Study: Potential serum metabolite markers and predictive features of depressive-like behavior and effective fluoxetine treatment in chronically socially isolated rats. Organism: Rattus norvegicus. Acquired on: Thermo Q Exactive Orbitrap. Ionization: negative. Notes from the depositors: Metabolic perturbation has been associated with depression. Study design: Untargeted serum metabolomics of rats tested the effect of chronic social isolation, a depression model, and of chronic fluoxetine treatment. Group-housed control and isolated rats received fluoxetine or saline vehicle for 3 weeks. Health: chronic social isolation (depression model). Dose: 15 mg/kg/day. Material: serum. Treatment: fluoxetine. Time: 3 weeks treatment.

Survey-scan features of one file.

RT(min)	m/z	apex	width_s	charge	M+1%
8.75	96.0099	5.6e4	66	-	-
8.75	118.0523	2.1e4	23	-	-
8.75	88.0045	2.1e4	39	-	-
8.81	857.6755	6.1e5	13	1	53
8.81	855.6600	3.9e5	10	1	57
8.81	276.0173	2.8e5	13	-	-
8.81	137.1056	2.1e5	20	-	-
8.81	293.1756	1.4e5	46	-	-
8.81	430.1731	1.0e5	10	-	-
8.81	140.9873	6.5e4	29	-	-
8.81	130.9311	4.7e4	46	-	-
8.81	171.9478	4.4e4	33	-	-
8.81	227.1406	3.9e4	20	-	-
8.81	128.9608	2.9e4	20	-	-
8.81	89.0371	2.8e4	46	-	-
8.81	131.0473	2.2e4	43	-	-
8.86	829.6440	1.3e5	13	-	-
8.86	190.1092	1.2e5	17	-	-
8.86	89.0471	1.2e5	49	-	-
8.86	831.6596	9.9e4	20	1	59
8.86	223.0398	7.2e4	13	-	-
8.92	775.5979	2.8e5	13	-	-
8.92	381.1877	1.6e5	13	-	-
8.92	750.5787	1.3e5	13	-	-
8.92	773.5812	1.2e5	13	-	-
8.92	303.0579	7.9e4	20	-	-
8.92	803.6282	5.3e4	13	-	-
8.92	122.0260	5.0e4	125	-	-
8.92	127.0162	2.7e4	63	-	-
8.92	100.0049	1.8e4	29	-	-
8.97	300.0393	5.1e5	13	-	-
8.97	137.0255	9.9e4	62	-	-
8.97	143.0713	5.9e4	13	-	-
8.97	265.1479	3.1e4	26	-	-
9.03	748.4251	2.4e5	13	-	-
9.03	315.0933	1.4e5	10	-	-
9.03	860.6937	7.4e4	20	-	-
9.03	121.0308	5.7e4	76	-	-
9.03	165.0413	2.7e4	39	-	-
9.03	113.0006	2.5e4	23	-	-
9.08	596.3942	5.2e5	13	-	-
9.08	632.3574	4.3e5	10	-	-
9.08	283.2639	9.6e4	13	-	-
9.08	89.0171	7.8e4	30	-	-
9.08	281.2481	4.9e4	17	-	-
9.08	126.0321	2.2e4	36	-	-
9.14	612.3880	5.4e5	13	-	-
9.14	62.9294	4.8e5	13	-	-
9.14	506.3243	4.6e5	17	1	26
9.14	266.0880	2.9e5	10	-	-
9.14	610.3724	2.2e5	17	-	-
9.14	62.9284	1.1e5	13	-	-
9.14	161.0229	4.2e4	125	-	-
9.19	227.0776	5.5e5	13	-	-
9.19	256.0594	5.0e5	13	-	-
9.19	608.3571	4.6e5	17	1	35
9.19	494.3245	2.0e5	13	-	-
9.19	258.0564	1.6e5	13	-	-
9.19	279.2327	8.3e4	13	-	-
9.19	92.9755	4.3e4	119	-	-
9.25	154.0586	4.4e5	13	-	-
9.25	544.3175	3.2e5	13	-	-
9.25	720.3935	3.1e5	10	-	-
9.25	255.2330	2.7e5	17	-	-
9.25	124.0086	2.6e5	16	-	-
9.25	135.0859	2.0e5	13	-	-
9.25	61.5911	1.9e5	13	-	-
9.25	546.3140	1.1e5	13	-	-
9.25	151.0411	4.3e4	40	-	-
9.25	138.8613	3.5e4	26	-	-
9.25	90.0195	3.4e4	112	-	-
9.30	173.0098	4.3e5	16	-	-
9.30	466.2938	3.5e5	10	-	-
9.30	231.9320	3.2e5	20	-	-
9.30	242.0521	2.6e5	32	-	-
9.30	478.2933	2.0e5	13	-	-
9.30	158.0468	1.8e5	13	-	-
9.30	213.8898	9.1e4	16	-	-
9.30	114.0573	8.9e4	13	-	-
9.30	187.9426	6.0e4	59	-	-
9.30	132.0314	5.5e4	16	-	-
9.30	205.0357	5.3e4	36	-	-
9.30	144.0677	4.8e4	59	-	-
9.30	138.0320	4.3e4	30	-	-
9.30	111.0101	4.3e4	13	-	-
9.30	62.0389	3.8e4	13	-	-
9.36	594.2965	5.0e5	10	1	30
9.36	552.3667	4.9e5	13	-	-
9.36	452.2784	4.6e5	13	-	-
9.36	544.3354	2.4e5	10	-	-
9.36	187.1096	1.8e5	13	-	-
9.36	355.0674	1.5e5	13	-	-
9.36	380.2571	1.1e5	35	-	-
9.36	734.3649	1.1e5	16	-	-
9.36	738.3966	7.4e4	20	-	-
9.36	172.9933	6.2e4	13	-	-
9.41	259.8159	4.9e5	13	-	-
9.41	313.0563	3.5e5	13	-	-
9.41	378.2413	2.7e5	23	1	30
9.41	303.9207	2.5e5	22	-	-
9.41	339.8976	2.3e5	26	-	-
9.41	546.2957	2.0e5	13	-	-
9.41	86.0002	1.9e5	39	-	-
9.41	169.8349	8.4e4	13	-	-
9.41	89.0310	8.3e4	16	-	-
9.41	66.0097	7.9e4	23	-	-
9.47	89.0278	4.2e5	39	-	-
9.47	230.9975	1.2e5	36	-	-
9.47	326.1244	6.9e4	16	-	-
9.52	285.0613	4.7e5	16	-	-
9.57	215.0134	3.8e5	13	-	-
9.57	328.1169	1.4e5	32	-	-
9.57	96.9230	8.5e4	51	-	-
9.63	80.9752	5.5e5	22	-	-
9.63	94.9259	5.0e5	48	-	-
9.63	85.0299	4.2e5	16	-	-
9.63	217.0171	4.1e5	22	-	-
9.63	130.0886	4.0e5	35	-	-
9.63	321.0383	2.9e5	13	-	-
9.63	217.1167	1.9e5	16	-	-
9.63	305.9178	1.7e5	32	-	-
9.63	216.9462	1.6e5	19	-	-
9.63	315.0928	1.1e5	29	-	-
9.68	131.0362	5.8e5	16	-	-
9.68	129.0570	4.9e5	85	-	-
9.68	214.9510	4.6e5	16	-	-
9.68	376.0393	3.9e5	13	-	-
9.68	165.0413	3.2e5	19	-	-
9.68	292.1405	3.1e5	16	-	-
9.68	537.0464	2.9e5	13	-	-
9.68	535.0489	2.8e5	13	-	-
9.68	374.0425	2.4e5	13	-	-
9.68	539.0427	1.7e5	16	-	-
9.68	484.0425	1.4e5	26	-	-
9.68	125.0257	1.3e5	16	-	-
9.68	95.0147	1.1e5	13	-	-
9.68	590.0494	9.8e4	19	-	-
9.68	157.0152	9.6e4	55	-	-
9.68	700.1719	8.9e4	22	-	-
9.68	89.0348	6.9e4	72	-	-
9.73	482.0457	2.0e5	16	-	-
9.73	511.9982	8.6e4	16	-	-
9.79	192.0521	2.2e5	19	-	-
9.79	418.5156	2.2e5	19	-	-
9.79	513.9954	2.1e5	32	1	43
9.79	420.5132	1.7e5	32	-	-
9.79	606.0246	8.8e4	16	-	-
9.79	182.9981	7.2e4	39	-	-
9.84	489.4909	3.2e5	19	-	-
9.84	624.9944	2.8e5	16	-	-
9.84	382.4855	2.5e5	19	-	-
9.84	383.4840	2.4e5	19	-	-
9.84	621.9983	2.3e5	19	-	-
9.84	82.9545	1.8e5	29	-	-
9.84	492.4861	1.4e5	19	-	-
9.84	227.1046	1.3e5	13	-	-
9.84	458.9953	1.3e5	19	-	-
9.84	281.0906	1.1e5	13	-	-
9.84	620.9998	8.5e4	19	-	-
9.84	571.9905	8.5e4	16	-	-
9.89	219.8457	5.2e5	16	-	-
9.89	694.6674	3.5e5	16	-	-
9.89	221.8428	3.4e5	13	-	-
9.89	357.9814	2.9e5	19	-	-
9.89	358.9795	2.7e5	19	-	-
9.89	694.0007	2.6e5	16	-	-
9.89	695.3323	2.5e5	13	-	-
9.89	596.4964	2.5e5	16	-	-
9.89	408.9868	2.4e5	19	-	-
9.89	257.0548	2.3e5	13	-	-
9.89	436.4871	2.1e5	16	-	-
9.89	625.9932	1.9e5	19	1	57
9.89	598.4926	1.6e5	19	-	-
9.89	110.9182	1.4e5	19	-	-
9.89	785.0030	1.4e5	16	-	-
9.89	696.6662	1.2e5	16	-	-
9.89	594.4987	1.1e5	19	-	-
9.95	139.9857	4.3e5	19	-	-
9.95	327.4855	4.2e5	19	-	-
9.95	331.4801	3.7e5	19	-	-
9.95	623.9968	3.3e5	19	-	-
9.95	127.9447	2.9e5	19	-	-
9.95	595.4972	2.8e5	16	-	-
9.95	695.9978	2.5e5	16	-	-
9.95	159.8462	2.3e5	16	-	-
9.95	597.4941	2.0e5	19	-	-
9.95	293.0101	1.5e5	13	-	-
9.95	487.4931	1.3e5	16	-	-
9.95	498.9890	1.2e5	16	-	-
9.95	326.4874	1.0e5	13	-	-
10.00	354.9860	5.9e5	19	-	-
10.00	108.9211	5.5e5	22	-	-
10.00	207.8374	5.4e5	16	-	-
10.00	515.9924	5.0e5	26	1	51
10.00	305.9765	4.9e5	19	-	-
10.00	409.9857	4.9e5	19	1	29
10.00	132.9011	3.0e5	16	-	-
10.00	221.9031	2.7e5	19	-	-
10.00	91.9674	2.7e5	22	-	-
10.00	490.4893	2.6e5	19	-	-
10.00	491.4879	2.6e5	19	-	-
10.00	381.4869	2.5e5	19	-	-
10.00	525.0341	2.4e5	22	-	-
10.00	837.3420	2.1e5	13	-	-
10.00	349.0022	2.1e5	22	-	-
10.00	84.9517	2.1e5	26	-	-
10.00	384.4831	2.0e5	19	-	-
10.00	178.0517	2.0e5	29	-	-
10.00	352.9890	2.0e5	19	-	-
10.00	543.4915	2.0e5	19	-	-
10.00	544.4918	1.9e5	13	-	-
10.00	332.4783	1.8e5	16	-	-
10.00	838.0067	1.8e5	19	1	74
10.00	302.9805	1.7e5	16	-	-
10.00	435.4885	1.7e5	19	-	-
10.00	434.4897	1.5e5	9	-	-
10.00	692.6721	1.4e5	16	-	-
10.00	569.9948	1.4e5	16	-	-
10.00	570.9927	1.3e5	19	-	-
10.00	263.0173	1.3e5	19	-	-
10.00	676.9985	1.3e5	19	-	-
10.00	275.4805	1.2e5	16	-	-
10.00	438.4838	1.2e5	19	-	-
10.00	394.0116	1.1e5	19	-	-
10.00	98.9500	1.1e5	29	-	-
10.00	678.9992	9.9e4	13	-	-
10.00	126.9995	8.8e4	22	-	-
10.05	197.0227	5.3e5	19	-	-
10.05	170.8341	5.3e5	16	-	-
10.05	100.9346	5.2e5	16	-	-
10.05	125.0023	4.4e5	16	-	-
10.05	213.0174	2.7e5	19	-	-
10.05	199.0202	1.6e5	35	-	-
10.10	89.0220	4.9e5	29	-	-
10.10	155.0127	2.2e5	19	-	-
10.10	130.9312	1.3e5	25	-	-
10.10	137.0255	1.2e5	35	-	-
10.10	116.0366	1.0e5	49	-	-
10.10	120.9025	6.2e4	39	-	-
10.10	131.0475	6.0e4	23	-	-
10.16	182.0468	3.8e5	10	-	-
10.16	115.0414	3.1e5	36	-	-
10.16	215.1181	2.9e5	19	-	-
10.16	83.0143	2.8e5	10	-	-
10.16	73.0296	2.7e5	16	-	-
10.16	129.0206	2.2e5	29	-	-
10.16	158.0833	2.1e5	22	-	-
10.16	117.0570	1.9e5	46	-	-
10.16	122.0261	1.7e5	26	-	-
10.16	89.0150	1.4e5	19	-	-
10.16	99.0461	1.1e5	16	-	-
10.21	242.0521	5.1e5	16	-	-
10.21	342.0829	4.1e5	13	1	14
10.21	223.0464	3.5e5	55	-	-
10.21	239.0773	2.6e5	10	-	-
10.21	102.9579	2.4e5	16	-	-
10.21	99.0097	2.0e5	26	-	-
10.21	144.0312	1.4e5	29	-	-
10.21	209.0672	1.0e5	23	-	-
10.21	198.0235	9.4e4	42	-	-
10.21	133.0518	7.5e4	23	-	-
10.26	212.0240	6.0e5	13	-	-
10.26	147.0311	5.9e5	13	-	-
10.26	277.0508	5.8e5	10	-	-
10.26	315.0933	3.3e5	16	-	-
10.26	86.0002	2.2e5	20	-	-
10.26	115.0050	1.6e5	19	-	-
10.26	72.9932	1.6e5	36	-	-
10.26	232.9315	1.5e5	16	-	-
10.26	145.0517	9.3e4	39	-	-
10.26	144.0676	8.2e4	65	-	-
10.26	96.0100	7.7e4	16	-	-
10.26	66.0097	7.6e4	20	-	-
10.26	163.0259	7.4e4	20	-	-
10.26	132.0314	5.3e4	16	-	-
10.26	126.0210	5.2e4	13	-	-
10.26	130.0602	4.5e4	52	-	-
10.26	124.0086	4.4e4	13	-	-
10.26	138.0208	3.8e4	16	-	-
10.26	127.0050	3.2e4	20	-	-
10.32	149.9955	5.7e5	46	-	-
10.32	170.8718	4.4e5	10	-	-
10.32	221.9032	3.3e5	10	-	-
10.32	108.9032	3.2e5	20	-	-
10.32	157.8730	2.8e5	13	-	-
10.32	187.9426	2.5e5	19	-	-
10.32	192.9295	1.7e5	13	-	-
10.32	305.9179	1.5e5	13	-	-
10.32	235.9262	1.1e5	16	-	-
10.32	89.0345	1.0e5	13	-	-
10.32	540.3303	6.8e4	13	-	-
10.32	293.1755	4.5e4	16	-	-
10.32	164.8797	4.3e4	13	-	-
10.32	178.8813	3.7e4	16	-	-
10.32	187.0983	3.1e4	36	-	-
10.32	568.3620	3.0e4	13	-	-
10.32	253.0567	2.6e4	43	-	-
10.37	110.9003	2.0e5	26	-	-
10.37	174.9084	1.5e5	16	-	-
10.37	176.9058	7.5e4	13	-	-
10.37	83.0254	7.4e4	20	-	-
10.37	140.9872	7.0e4	16	-	-
10.37	564.3297	3.5e4	13	-	-
10.43	130.0521	1.4e5	16	-	-
10.43	309.0227	6.9e4	33	-	-
10.43	162.9579	6.8e4	23	-	-
10.43	278.1244	3.0e4	30	-	-
10.48	132.0677	2.3e5	13	-	-
10.48	90.0196	3.3e4	49	-	-
10.54	89.0222	4.4e5	27	-	-
10.54	145.9506	5.3e4	23	-	-
10.59	128.9551	5.7e5	17	-	-
10.59	120.9290	3.7e5	23	-	-
10.59	370.8147	3.1e5	17	-	-
10.59	454.7761	2.5e5	17	-	-
10.59	372.8121	1.9e5	17	-	-
10.59	288.8507	1.8e5	17	-	-
10.59	622.6997	1.8e5	17	-	-
10.59	456.7735	1.7e5	17	-	-
10.59	540.7352	1.6e5	17	-	-
10.59	218.9915	1.5e5	27	-	-
10.59	624.6966	1.3e5	17	-	-
10.59	708.6592	1.2e5	17	-	-
10.59	128.9211	1.1e5	17	-	-
10.59	448.8306	1.1e5	20	-	-
10.59	790.6216	9.6e4	17	-	-
10.59	128.9991	9.1e4	13	-	-
10.59	426.8677	9.0e4	13	-	-
10.59	132.9631	4.9e4	17	-	-
10.59	542.7333	4.8e4	13	-	-
10.59	204.8897	3.6e4	17	-	-
10.59	303.0833	2.7e4	20	-	-
10.59	122.0010	2.6e4	27	-	-
10.59	122.9272	2.6e4	20	-	-
10.59	366.8678	2.3e4	17	-	-
10.65	552.7623	5.7e5	13	-	-
10.65	636.7247	5.2e5	13	-	-
10.65	468.8005	4.3e5	13	-	-
10.65	720.6858	4.0e5	13	-	-
10.65	884.6127	3.8e5	13	-	-
10.65	759.6697	3.5e5	13	1	67
10.65	804.6483	3.2e5	13	-	-
10.65	286.8532	3.1e5	17	-	-
10.65	384.8391	3.1e5	13	-	-
10.65	843.6312	2.9e5	10	-	-
10.65	340.9082	2.5e5	17	-	-
10.65	424.8697	2.4e5	17	-	-
10.65	300.8779	2.3e5	13	-	-
10.65	538.7372	2.1e5	17	-	-
10.65	60.9760	2.1e5	13	-	-
10.65	508.8307	1.8e5	17	-	-
10.65	256.9473	1.6e5	17	-	-
10.65	592.7929	1.3e5	17	-	-
10.65	280.9082	1.2e5	23	-	-
10.65	142.9764	1.2e5	17	-	-
10.65	202.8928	1.1e5	20	-	-
10.65	364.8694	1.1e5	20	-	-
10.65	706.6607	1.1e5	17	-	-
10.65	532.7917	9.0e4	17	-	-
10.65	676.7540	8.4e4	13	-	-
10.65	792.6216	8.0e4	13	-	-
10.65	170.9711	7.3e4	17	-	-
10.65	196.9475	7.2e4	23	-	-
10.65	510.8293	6.7e4	13	-	-
10.65	626.6949	6.6e4	13	-	-
10.65	616.7543	6.6e4	17	-	-
10.65	594.7908	6.5e4	13	-	-
10.65	386.9139	5.9e4	17	-	-
10.65	342.9064	5.7e4	13	-	-
10.65	216.9176	5.0e4	10	-	-
10.65	84.9696	4.9e4	17	-	-
10.65	470.8752	4.6e4	17	-	-
10.65	700.7158	4.2e4	13	-	-
10.65	187.0019	3.8e4	20	-	-
10.65	111.0213	3.7e4	23	-	-
10.65	127.0162	2.9e4	52	-	-
10.65	392.9842	2.9e4	20	-	-
10.65	89.0359	2.8e4	39	-	-
10.65	151.0410	2.5e4	36	-	-
10.65	112.0529	2.4e4	27	-	-
10.71	89.0336	1.0e5	20	-	-
10.71	125.0369	5.8e4	13	-	-
10.71	81.0462	5.6e4	13	-	-
10.71	534.7903	5.4e4	13	-	-
10.71	89.0414	3.6e4	40	-	-
10.71	89.0085	2.8e4	43	-	-
10.71	315.8928	2.7e4	23	-	-
10.76	235.9265	3.0e5	13	-	-
10.76	263.0971	1.6e5	13	-	-
10.76	224.0781	3.6e4	46	-	-
10.76	98.9078	2.4e4	16	-	-
10.76	189.9322	2.3e4	23	-	-
10.82	121.0308	7.4e4	59	-	-
10.82	263.0174	4.9e4	10	-	-
10.82	117.9300	3.5e4	19	-	-
10.87	71.0139	4.6e5	58	-	-
10.87	129.0570	3.8e5	91	-	-
10.87	269.0877	3.7e5	19	1	12
10.87	116.9299	2.7e5	32	-	-
10.87	99.9268	2.5e5	13	-	-
